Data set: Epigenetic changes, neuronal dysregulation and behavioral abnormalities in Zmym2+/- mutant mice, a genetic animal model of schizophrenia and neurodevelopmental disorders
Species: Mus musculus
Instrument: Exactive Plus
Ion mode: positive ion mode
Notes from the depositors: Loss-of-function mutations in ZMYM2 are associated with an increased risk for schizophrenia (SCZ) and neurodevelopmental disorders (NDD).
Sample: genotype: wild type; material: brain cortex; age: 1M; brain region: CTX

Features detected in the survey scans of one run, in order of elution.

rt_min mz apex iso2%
9.53 867.637 7.9e4 -
9.53 514.449 7.3e4 -
9.53 236.064 1.4e5 -
9.53 376.343 9.8e4 -
9.54 912.622 3.1e5 -
9.54 928.587 1.6e5 -
9.54 554.481 1.2e5 -
9.54 570.475 1.2e5 -
9.54 865.269 1.0e5 -
9.54 612.434 9.4e4 -
9.54 385.332 8.8e4 -
9.54 626.501 8.2e4 -
9.54 756.636 3.2e5 -
9.54 888.649 2.8e5 -
9.54 707.578 2.7e5 -
9.54 758.652 2.2e5 -
9.54 600.558 2.0e5 -
9.54 801.563 1.8e5 -
9.54 872.630 1.8e5 -
9.54 596.599 1.4e5 -
9.54 852.673 1.3e5 -
9.54 825.619 1.2e5 -
9.54 582.475 1.2e5 -
9.54 648.628 9.6e4 -
9.54 610.506 9.0e4 -
9.54 556.495 8.7e4 -
9.54 425.328 8.2e4 -
9.54 914.665 8.1e4 -
9.54 469.391 7.7e4 -
9.54 792.673 4.3e5 -
9.54 603.536 1.7e5 -
9.54 441.359 7.2e4 -
9.55 934.604 4.5e5 25
9.55 640.580 2.8e5 -
9.55 553.461 2.1e5 -
9.55 842.592 1.9e5 -
9.55 659.503 1.6e5 -
9.55 864.268 1.4e5 -
9.55 470.385 1.4e5 -
9.55 866.267 1.2e5 -
9.55 300.290 1.1e5 -
9.55 724.610 9.0e4 -
9.55 584.527 8.3e4 -
9.55 413.364 8.1e4 -
9.55 598.506 7.8e4 -
9.55 732.555 7.7e4 -
9.55 642.567 3.4e5 -
9.55 844.586 1.5e5 -
9.55 822.540 1.5e5 -
9.55 252.046 1.2e5 -
9.55 269.248 1.1e5 -
9.55 740.605 9.0e4 -
9.55 542.480 7.7e4 -
9.55 820.662 7.6e4 -
9.56 743.580 1.3e5 -
9.56 604.539 1.2e5 -
9.56 743.623 8.1e4 -
9.56 633.509 1.9e5 -
9.56 278.233 1.0e5 -
9.56 735.517 9.4e4 -
9.56 843.596 7.5e4 -
9.57 282.280 8.4e4 -
9.57 355.285 7.5e4 -
9.57 379.321 7.3e4 -
9.57 361.275 2.9e5 -
9.57 644.563 1.6e5 -
9.57 663.624 1.0e5 -
9.57 357.301 9.1e4 -
9.57 750.595 9.0e4 -
9.57 528.501 8.5e4 -
9.57 654.533 8.2e4 -
9.58 703.600 6.4e5 -
9.58 287.238 1.4e5 -
9.58 718.637 1.4e5 -
9.58 564.528 7.4e4 -
9.58 744.650 1.8e5 -
9.58 649.518 8.0e4 -
9.58 627.537 2.5e5 -
9.58 752.507 1.6e5 -
9.58 764.652 1.2e5 -
9.58 570.511 9.8e4 -
9.58 269.227 9.5e4 -
9.58 226.181 9.0e4 -
9.58 437.364 8.2e4 -
9.58 316.286 8.1e4 -
9.58 234.951 7.2e4 -
9.59 844.665 1.2e5 -
9.59 634.512 1.0e5 -
9.59 444.370 8.2e4 -
9.59 327.009 7.8e4 -
9.59 799.671 4.0e5 -
9.59 583.568 1.5e5 -
9.59 625.520 1.0e5 -
9.59 887.635 9.9e4 -
9.59 765.587 9.6e4 -
9.59 500.432 8.6e4 -
9.59 815.678 8.4e4 -
9.59 484.437 8.1e4 -
9.59 449.325 7.7e4 -
9.60 640.625 5.3e5 -
